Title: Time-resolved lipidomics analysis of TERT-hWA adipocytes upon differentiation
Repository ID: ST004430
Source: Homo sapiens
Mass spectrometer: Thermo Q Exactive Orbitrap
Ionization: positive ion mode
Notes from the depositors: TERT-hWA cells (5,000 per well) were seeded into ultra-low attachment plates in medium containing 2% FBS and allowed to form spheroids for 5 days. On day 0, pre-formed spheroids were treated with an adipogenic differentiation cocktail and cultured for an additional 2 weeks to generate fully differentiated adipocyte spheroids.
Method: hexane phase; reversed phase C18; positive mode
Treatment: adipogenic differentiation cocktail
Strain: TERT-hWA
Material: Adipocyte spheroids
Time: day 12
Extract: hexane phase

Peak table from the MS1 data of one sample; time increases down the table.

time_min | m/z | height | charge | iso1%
5.68 | 335.2215 | 3.2e4 | - | -
5.73 | 444.4049 | 4.1e5 | - | -
5.73 | 545.3396 | 3.5e5 | 1 | 40
5.73 | 458.4207 | 3.2e5 | - | -
5.73 | 430.3895 | 2.6e5 | - | -
5.73 | 301.2374 | 1.6e5 | - | -
5.73 | 851.5924 | 1.4e5 | - | -
5.73 | 434.3241 | 1.2e5 | - | -
5.73 | 441.3357 | 8.0e4 | - | -
5.73 | 334.8371 | 6.6e4 | - | -
5.73 | 520.3637 | 6.4e4 | - | -
5.73 | 276.8787 | 6.1e4 | - | -
5.73 | 332.8401 | 5.6e4 | - | -
5.73 | 262.8881 | 3.8e4 | - | -
5.77 | 550.3899 | 1.7e5 | - | -
5.77 | 348.8254 | 5.3e4 | - | -
5.77 | 462.1468 | 4.8e4 | - | -
5.77 | 557.4456 | 3.6e4 | - | -
5.82 | 562.3662 | 2.9e5 | 1 | 37
5.82 | 401.3413 | 9.2e4 | - | -
5.82 | 420.3685 | 9.2e4 | - | -
5.82 | 427.2825 | 6.8e4 | - | -
5.82 | 468.8156 | 6.3e4 | - | -
5.82 | 298.3106 | 5.2e4 | - | -
5.82 | 583.2955 | 4.3e4 | - | -
5.82 | 1132.6201 | 3.7e4 | - | -
5.82 | 256.8506 | 3.6e4 | - | -
5.82 | 570.4371 | 3.2e4 | - | -
5.82 | 479.3369 | 2.8e4 | - | -
5.86 | 405.3005 | 1.0e5 | - | -
5.86 | 568.3249 | 4.5e4 | - | -
5.91 | 368.2350 | 3.8e5 | - | -
5.91 | 484.3792 | 9.6e4 | - | -
5.91 | 1103.6233 | 5.5e4 | - | -
5.91 | 521.1185 | 4.0e4 | - | -
5.91 | 362.8534 | 3.1e4 | - | -
5.91 | 400.3794 | 3.0e4 | - | -
5.91 | 429.2613 | 2.7e4 | - | -
5.95 | 538.1454 | 2.5e5 | 1 | 53
5.95 | 478.1785 | 1.9e5 | 1 | 39
5.95 | 522.3115 | 8.7e4 | - | -
5.95 | 518.3764 | 8.6e4 | - | -
5.95 | 566.1761 | 4.7e4 | - | -
5.95 | 412.4154 | 4.0e4 | - | -
6.00 | 567.3216 | 1.3e5 | - | -
6.00 | 490.3453 | 1.2e5 | 1 | 37
6.00 | 376.3422 | 4.0e4 | - | -
6.00 | 338.7965 | 2.7e4 | - | -
6.04 | 955.5704 | 9.9e4 | - | -
6.04 | 478.4101 | 5.6e4 | - | -
6.04 | 575.3928 | 5.3e4 | - | -
6.04 | 504.3995 | 3.4e4 | - | -
6.04 | 752.7910 | 2.4e4 | - | -
6.09 | 497.2587 | 2.5e5 | 1 | 31
6.09 | 519.3603 | 1.7e5 | - | -
6.09 | 693.4922 | 5.9e4 | - | -
6.13 | 560.4234 | 2.6e5 | 1 | 39
6.13 | 546.4077 | 1.3e5 | 1 | 39
6.13 | 532.3923 | 1.3e5 | 1 | 37
6.13 | 730.2455 | 1.1e5 | 1 | 64
6.13 | 967.5913 | 9.6e4 | 1 | 63
6.13 | 364.3575 | 9.2e4 | - | -
6.13 | 990.6677 | 6.7e4 | 1 | 75
6.13 | 523.3146 | 3.8e4 | - | -
6.13 | 354.3366 | 3.0e4 | - | -
6.18 | 983.5657 | 2.4e5 | 1 | 60
6.18 | 962.6350 | 1.6e5 | 1 | 59
6.18 | 400.8279 | 8.2e4 | - | -
6.18 | 290.1964 | 4.2e4 | - | -
6.18 | 416.8130 | 4.0e4 | - | -
6.18 | 392.7957 | 3.1e4 | - | -
6.18 | 528.7711 | 3.0e4 | - | -
6.18 | 302.2327 | 2.8e4 | - | -
6.18 | 253.2161 | 2.8e4 | - | -
6.18 | 299.2582 | 2.5e4 | - | -
6.22 | 476.9064 | 2.8e4 | - | -
6.22 | 375.8445 | 2.2e4 | - | -
6.27 | 476.3523 | 1.5e5 | - | -
6.27 | 482.3246 | 4.2e4 | - | -
6.27 | 454.4625 | 2.6e4 | - | -
6.31 | 521.2697 | 6.0e4 | - | -
6.31 | 831.5753 | 4.6e4 | 1 | 52
6.31 | 622.3900 | 3.8e4 | - | -
6.31 | 687.4812 | 3.6e4 | - | -
6.31 | 682.5255 | 3.3e4 | - | -
6.31 | 426.4313 | 3.1e4 | - | -
6.35 | 457.2720 | 4.4e5 | 1 | 29
6.35 | 368.4254 | 2.3e5 | 1 | 29
6.35 | 661.4658 | 1.8e5 | 1 | 46
6.35 | 656.5103 | 1.8e5 | 1 | 40
6.35 | 578.4224 | 5.8e4 | 1 | 61
6.35 | 677.4393 | 4.5e4 | - | -
6.35 | 822.4825 | 4.0e4 | - | -
6.35 | 381.3193 | 3.2e4 | - | -
6.35 | 375.0668 | 3.0e4 | - | -
6.35 | 324.2750 | 2.7e4 | - | -
6.40 | 684.5406 | 1.1e5 | 1 | 48
6.40 | 290.2329 | 2.8e4 | - | -
6.40 | 596.7588 | 2.6e4 | - | -
6.44 | 300.8956 | 1.3e5 | - | -
6.44 | 324.3264 | 1.1e5 | - | -
6.44 | 596.5101 | 4.7e4 | - | -
6.49 | 345.3368 | 5.6e4 | - | -
6.49 | 288.2172 | 4.5e4 | - | -
6.49 | 399.3475 | 3.8e4 | - | -
6.49 | 615.4878 | 3.7e4 | - | -
6.49 | 271.1154 | 3.2e4 | - | -
6.49 | 280.1755 | 3.0e4 | - | -
6.49 | 694.8330 | 2.5e4 | - | -
6.53 | 604.4002 | 3.7e5 | 1 | 40
6.53 | 472.3191 | 2.5e5 | - | -
6.53 | 541.2849 | 2.2e5 | - | -
6.53 | 590.4338 | 2.2e5 | - | -
6.53 | 632.4315 | 2.1e5 | - | -
6.53 | 576.4182 | 1.9e5 | - | -
6.53 | 534.3714 | 1.3e5 | - | -
6.53 | 369.2427 | 1.1e5 | - | -
6.53 | 721.5230 | 4.2e4 | - | -
6.53 | 373.0697 | 3.1e4 | - | -
6.53 | 535.3993 | 3.1e4 | - | -
6.53 | 421.8892 | 3.0e4 | - | -
6.53 | 258.9804 | 2.8e4 | - | -
6.53 | 304.2123 | 2.8e4 | - | -
6.53 | 406.7851 | 2.7e4 | - | -
6.57 | 326.3420 | 1.8e5 | - | -
6.57 | 381.2792 | 1.3e5 | - | -
6.57 | 550.3489 | 9.8e4 | - | -
6.57 | 476.3736 | 4.2e4 | - | -
6.57 | 431.3163 | 3.8e4 | - | -
6.57 | 295.2266 | 3.0e4 | - | -
6.57 | 752.7907 | 2.7e4 | - | -
6.57 | 288.2536 | 2.6e4 | - | -
6.57 | 259.1232 | 2.5e4 | - | -
6.62 | 634.4475 | 4.3e5 | 1 | 46
6.62 | 606.4159 | 1.4e5 | - | -
6.62 | 589.3897 | 1.2e5 | - | -
6.62 | 442.3896 | 1.0e5 | - | -
6.62 | 397.3316 | 9.3e4 | - | -
6.62 | 426.8421 | 7.4e4 | - | -
6.62 | 467.3997 | 7.2e4 | - | -
6.62 | 552.4836 | 5.8e4 | - | -
6.62 | 453.2993 | 3.3e4 | - | -
6.62 | 352.2486 | 2.7e4 | - | -
6.62 | 274.1649 | 2.6e4 | - | -
6.62 | 432.2810 | 2.6e4 | - | -
6.66 | 404.3315 | 1.5e5 | - | -
6.66 | 334.2227 | 3.5e4 | - | -
6.66 | 284.2223 | 2.9e4 | - | -
6.71 | 470.8124 | 6.0e4 | - | -
6.71 | 390.7995 | 2.4e4 | - | -
6.75 | 508.4576 | 8.1e4 | - | -
6.75 | 285.2427 | 2.5e4 | - | -
6.75 | 361.8560 | 2.3e4 | - | -
6.80 | 262.2532 | 2.7e4 | - | -
6.80 | 371.4000 | 2.6e4 | - | -
6.80 | 284.2071 | 2.5e4 | - | -
6.84 | 471.2878 | 3.7e5 | 1 | 30
6.84 | 572.4528 | 1.4e5 | 1 | 40
6.84 | 577.4082 | 1.3e5 | 1 | 34
6.84 | 600.4871 | 1.1e5 | - | -
6.84 | 493.3506 | 1.0e5 | 1 | 32
6.84 | 593.3823 | 4.0e4 | - | -
6.84 | 323.1903 | 2.9e4 | - | -
6.84 | 315.1784 | 2.8e4 | - | -
6.88 | 573.3948 | 3.7e5 | 1 | 41
6.88 | 618.4526 | 3.0e5 | 1 | 47
6.88 | 488.3953 | 1.3e5 | 1 | 40
6.88 | 595.3762 | 4.9e4 | - | -
6.88 | 509.3252 | 4.6e4 | - | -
6.93 | 914.4321 | 2.4e5 | - | -
6.93 | 516.4267 | 1.4e5 | 1 | 32
6.93 | 464.4316 | 1.2e5 | - | -
6.93 | 407.3343 | 2.9e4 | - | -
6.97 | 448.4003 | 5.0e4 | - | -
6.97 | 684.5411 | 4.1e4 | - | -
6.97 | 327.3453 | 3.7e4 | - | -
7.02 | 612.1641 | 3.5e5 | 1 | 52
7.02 | 445.3319 | 1.2e5 | 1 | 29
7.02 | 580.2286 | 9.6e4 | 1 | 50
7.02 | 467.3139 | 7.9e4 | 1 | 35
7.02 | 689.4975 | 5.9e4 | - | -
7.02 | 640.1953 | 5.8e4 | - | -
7.02 | 371.1015 | 4.1e4 | - | -
7.06 | 776.2329 | 4.0e5 | 1 | 74
7.06 | 759.5025 | 3.5e4 | - | -
7.06 | 483.2887 | 3.0e4 | - | -
7.06 | 436.4000 | 2.9e4 | - | -
7.11 | 687.4153 | 1.7e5 | - | -
7.11 | 541.2958 | 7.6e4 | - | -
7.11 | 332.2066 | 3.4e4 | - | -
7.11 | 269.1363 | 3.1e4 | - | -
7.11 | 498.8281 | 3.0e4 | - | -
7.15 | 367.2268 | 1.7e5 | - | -
7.15 | 1159.6858 | 1.3e5 | 1 | 79
7.15 | 420.4053 | 1.3e5 | - | -
7.15 | 1138.7569 | 1.1e5 | 1 | 79
7.15 | 359.2542 | 6.4e4 | - | -
7.15 | 272.9448 | 4.0e4 | - | -
7.15 | 294.2642 | 3.5e4 | - | -
7.15 | 429.2614 | 3.0e4 | - | -
